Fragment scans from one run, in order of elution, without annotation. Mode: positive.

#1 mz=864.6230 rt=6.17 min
184.0726:156 679.5685:61 806.5698:759 807.5754:999 825.5937:82

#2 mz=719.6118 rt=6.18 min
184.0723:999 185.0752:302 186.0761:121

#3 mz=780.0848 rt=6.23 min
184.0723:58 385.2737:350 388.2609:178 631.5085:125 758.5651:57 759.5722:52 772.5259:999

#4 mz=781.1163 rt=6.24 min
146.9807:52 184.0723:198 385.2732:221 388.2605:79 575.4985:113 597.4839:265 623.5011:50 631.5059:100 721.4837:261 722.4695:41 758.5705:172 759.5733:254 760.5736:103 772.5262:999 779.5780:91

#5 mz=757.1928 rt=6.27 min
184.0720:999 755.5644:96

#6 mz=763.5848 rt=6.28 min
184.0727:270 185.0757:137 186.0771:155 187.0797:54 188.0821:16 623.5071:17 761.5807:142 763.5858:999

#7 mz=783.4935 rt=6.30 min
184.0730:999 185.0758:270 623.5042:41 781.0977:92

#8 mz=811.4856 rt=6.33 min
184.0738:999 185.0767:250 186.0780:156 808.5845:252 809.0298:43

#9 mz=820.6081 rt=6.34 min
184.0733:500 185.0760:43 810.5919:124 811.5959:999

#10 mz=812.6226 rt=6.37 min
184.0735:218 185.0765:75 186.0780:76 753.4866:86 787.5955:999 805.5634:92 806.5695:46

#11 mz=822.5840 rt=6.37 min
184.0733:310 631.5622:44 675.5378:49 753.4847:60 758.5700:999 787.5970:150 812.5438:139 812.5874:328 816.5578:77 816.5992:226 822.5901:666

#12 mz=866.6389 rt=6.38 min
184.0735:161 655.5664:641 782.5730:128 808.5850:999 840.5741:326 866.6345:230

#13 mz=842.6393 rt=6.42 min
184.0728:243 649.5208:41 657.5704:40 784.5854:999 790.5749:87 842.6362:193

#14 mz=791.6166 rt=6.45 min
184.0733:999 185.0761:240 551.3330:65 606.5540:137 649.5175:56 650.5226:535 774.5835:60 789.0739:96

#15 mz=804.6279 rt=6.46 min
184.0732:678 185.0761:107 551.3339:46 605.5456:56 606.5549:48 621.4857:56 649.5179:67 650.5204:212 745.4786:51 746.5693:313 761.4360:42 791.5775:999

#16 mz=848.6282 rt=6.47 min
184.0730:428 790.5742:607 834.6005:999 848.6180:133

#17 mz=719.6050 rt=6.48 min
184.0734:396 185.0762:50 339.2911:100 578.5109:54 625.5187:999

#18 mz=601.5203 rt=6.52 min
95.0843:10 252.2707:18 263.2399:18 264.2692:124 265.2544:12 282.2765:25 308.2907:11 530.5222:47 530.5500:27 548.5400:245 601.5215:999

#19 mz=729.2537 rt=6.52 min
184.0730:293 577.5070:66 601.5220:320 718.5745:999

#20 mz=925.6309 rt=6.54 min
184.0727:77 264.2703:94 530.5310:48 548.5408:196 731.6028:195 758.5587:72 816.5381:47 816.5899:999 872.6488:278 890.6437:92 890.6741:47 925.6415:55

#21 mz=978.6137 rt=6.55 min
184.0727:203 548.5409:106 731.6022:217 758.5651:55 784.5841:999 816.5893:755 872.6442:187 890.6490:47 978.6155:201

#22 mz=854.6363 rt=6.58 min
184.0725:181 613.5204:59 729.4830:115 754.5447:62 788.5531:721 796.5847:999 854.6396:192

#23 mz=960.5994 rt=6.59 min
184.0729:217 766.5749:999 796.5839:240 860.6147:945 960.6052:218

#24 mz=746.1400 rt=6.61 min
184.0733:314 185.0769:67 508.2827:999

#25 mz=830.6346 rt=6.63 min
184.0735:720 651.5345:68 772.5851:563 792.5913:999 830.6364:73

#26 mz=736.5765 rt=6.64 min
184.0730:204 185.0758:61 186.0773:24 203.1795:9 266.2850:24 279.2678:13 361.2743:104 364.2629:58 583.5067:20 724.5298:27 734.2509:11 736.5756:999

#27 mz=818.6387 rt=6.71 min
184.0727:231 760.5839:999 810.6002:141

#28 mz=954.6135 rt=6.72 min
184.0724:118 760.5845:999 818.6075:103 954.6138:196

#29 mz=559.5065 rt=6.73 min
193.0113:353 305.1380:999 323.1484:45 547.3981:145 559.5079:85

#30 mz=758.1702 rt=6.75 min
184.0711:138 203.1786:45 266.2840:131 279.2679:69 292.2995:107 361.2739:422 364.2611:299 387.2889:999 390.2758:260 609.5247:130 750.5432:43

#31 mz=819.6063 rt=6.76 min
184.0720:368 760.5863:375 761.5892:999

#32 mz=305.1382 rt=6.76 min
137.0222:91 165.0179:190 193.0120:999 305.1400:335

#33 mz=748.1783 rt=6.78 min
184.0725:161 264.2695:227 337.2732:410 338.2773:222 339.2862:255 340.2903:93 341.2921:88 385.2713:84 390.2728:186 391.2808:95 392.2834:73 548.5417:243 585.5247:417 587.5289:279 710.5942:432 726.5419:816 728.5508:999 728.6068:106

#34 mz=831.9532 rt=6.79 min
184.0732:243 783.5775:101 784.5850:999

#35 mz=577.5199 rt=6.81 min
252.2711:65 264.2701:874 282.2795:130 502.5038:97 520.5096:999 538.5254:77 577.5204:469

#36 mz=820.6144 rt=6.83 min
184.0744:999 786.5999:425 820.6085:151

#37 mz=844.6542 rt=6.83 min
184.0740:189 786.6012:999 820.6120:139 844.6539:177

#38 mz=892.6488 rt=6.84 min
184.0740:150 786.6008:579 820.6161:43 834.6014:96 844.6489:89 860.6153:999

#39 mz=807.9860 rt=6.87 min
184.0724:127 387.2881:385 390.2761:151 635.5380:124 776.5585:999

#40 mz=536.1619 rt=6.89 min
147.0626:138 149.0443:254 223.0656:61 225.0415:61 239.0934:63 281.0493:499 299.0602:921 326.9613:171 341.0070:90 344.9621:105 415.0364:380 503.0936:97 503.1122:255 519.1445:425 536.1642:999

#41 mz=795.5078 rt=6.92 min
184.0730:76 651.5349:999 652.5383:105 653.5436:186 654.5483:756 792.5532:75

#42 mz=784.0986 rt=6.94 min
184.0730:53 330.2798:44 341.3058:379 395.3161:45 627.5347:999

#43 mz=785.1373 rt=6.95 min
184.0726:559 185.0756:45 341.3061:151 627.5345:999 783.5793:826

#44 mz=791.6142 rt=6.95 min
164.0069:110 184.0721:431 185.0766:99 186.0777:85 341.3051:48 627.5323:339 628.5374:89 649.5109:65 650.5199:999 747.4920:41 748.4951:528 783.5782:332 784.5833:987 785.5761:49 786.6064:43 789.0411:54

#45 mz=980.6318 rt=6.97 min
184.0731:269 786.5998:999 836.6166:542 980.6318:241

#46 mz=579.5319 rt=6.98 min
250.2531:67 262.2528:720 264.2663:44 280.2640:110 528.5142:110 546.5248:999 564.5350:120 579.5327:348

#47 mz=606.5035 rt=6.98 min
250.2514:54 262.2539:517 280.2627:93 285.2425:54 528.5047:135 546.5225:999 564.5373:107 579.5337:953 606.5040:45

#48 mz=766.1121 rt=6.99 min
378.2765:194 387.2888:541 388.2937:91 623.5375:151 764.5600:999

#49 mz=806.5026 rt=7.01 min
184.0728:210 651.5322:101 653.5511:999 665.5509:674 763.4591:47 794.5901:44

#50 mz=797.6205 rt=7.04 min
184.0728:250 185.0760:37 654.5530:61 655.5563:67 656.5592:285 787.6058:236 797.6136:999

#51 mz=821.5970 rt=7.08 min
184.0734:475 680.5693:171 774.6017:999

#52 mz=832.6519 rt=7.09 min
184.0733:226 649.5146:78 773.5084:86 774.6010:453 824.6172:999

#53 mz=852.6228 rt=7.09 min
184.0732:130 649.5147:147 653.5482:85 773.5067:130 774.6005:430 794.6058:500 824.6182:271 832.5837:999 852.6330:377

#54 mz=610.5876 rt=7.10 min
59.0637:335 195.0352:211 264.2697:17 338.2768:13 534.5220:47 575.4922:24 610.5876:999

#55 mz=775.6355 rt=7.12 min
184.0729:999 185.0758:133 364.2618:179 389.3048:632 611.5383:139 732.5007:43 752.5580:686 773.1462:43

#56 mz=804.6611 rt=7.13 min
184.0728:295 635.5376:131 746.6052:999 775.6044:955

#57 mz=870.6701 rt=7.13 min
184.0730:107 746.6047:93 804.5769:60 812.6155:999 870.6695:213

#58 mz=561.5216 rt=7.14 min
81.0709:34 135.1184:40 264.2695:763 279.2698:59 305.2863:76 516.5121:448 561.5215:999

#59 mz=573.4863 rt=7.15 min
264.2688:300 279.2697:95 305.2841:71 516.5085:229 561.5256:999 573.4858:496

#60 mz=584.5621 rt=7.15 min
264.2667:157 279.2752:59 516.5120:40 561.5280:482 566.5466:219 573.4853:435 574.5156:999 574.5673:41 584.5640:438

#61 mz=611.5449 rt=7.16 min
59.0634:320 309.2414:88 311.2606:400 313.2729:209 335.2596:96 337.2758:491 339.2898:146 516.5157:49 561.5291:157 566.5477:115 573.4879:999 574.5159:325 584.5641:226 591.4988:197 608.5253:455 611.5403:196

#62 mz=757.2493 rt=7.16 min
203.1805:52 269.2269:110 287.2357:118 311.2617:83 313.2699:54 337.2743:999 361.2727:148 561.5199:71 573.4905:290 574.5166:62 584.5507:53 591.5030:48 608.5246:150 611.5326:93 611.5880:315 623.5028:93 641.5108:315 658.5367:628

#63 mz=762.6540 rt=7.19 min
184.0733:999 760.1906:156

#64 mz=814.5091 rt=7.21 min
184.0732:717 185.0762:117 186.0774:41 653.5503:999 794.6032:847 814.5055:166

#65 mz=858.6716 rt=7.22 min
184.0731:234 800.6137:995 813.6202:67 814.5087:122 814.6208:999 858.6619:183

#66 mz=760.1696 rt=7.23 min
184.0731:999 587.5396:424 618.5533:52

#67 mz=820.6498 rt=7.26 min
184.0733:181 762.5999:999 802.6201:64

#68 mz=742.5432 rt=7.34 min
579.5336:999 720.5526:333 742.5388:280

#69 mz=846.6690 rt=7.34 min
184.0733:109 788.6150:999 846.6685:233

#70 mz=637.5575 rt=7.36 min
252.2686:85 264.2691:999 282.2797:166 530.5281:97 548.5386:774 566.5469:72 637.5532:280

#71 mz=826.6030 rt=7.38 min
184.0729:249 767.4971:78 790.6216:47 791.6241:999

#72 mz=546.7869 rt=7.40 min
195.0354:999 237.0825:239 310.9933:79 329.0127:55 353.0439:50 371.0520:440 487.0206:46

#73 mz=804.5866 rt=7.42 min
184.0735:51 415.3216:48 605.5497:279 655.5672:999 746.5720:190 796.5973:623

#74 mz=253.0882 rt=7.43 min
59.0635:408 116.9682:382 195.0363:999 253.0891:49

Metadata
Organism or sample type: Rattus norvegicus
Preparation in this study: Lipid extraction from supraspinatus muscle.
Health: rotator cuff tear
Time: 30 days after surgery
Setting: left shoulder
Material: supraspinatus muscle
Data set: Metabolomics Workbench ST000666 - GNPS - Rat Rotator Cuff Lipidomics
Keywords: Metabolomics Workbench, ST000666, MS analysis
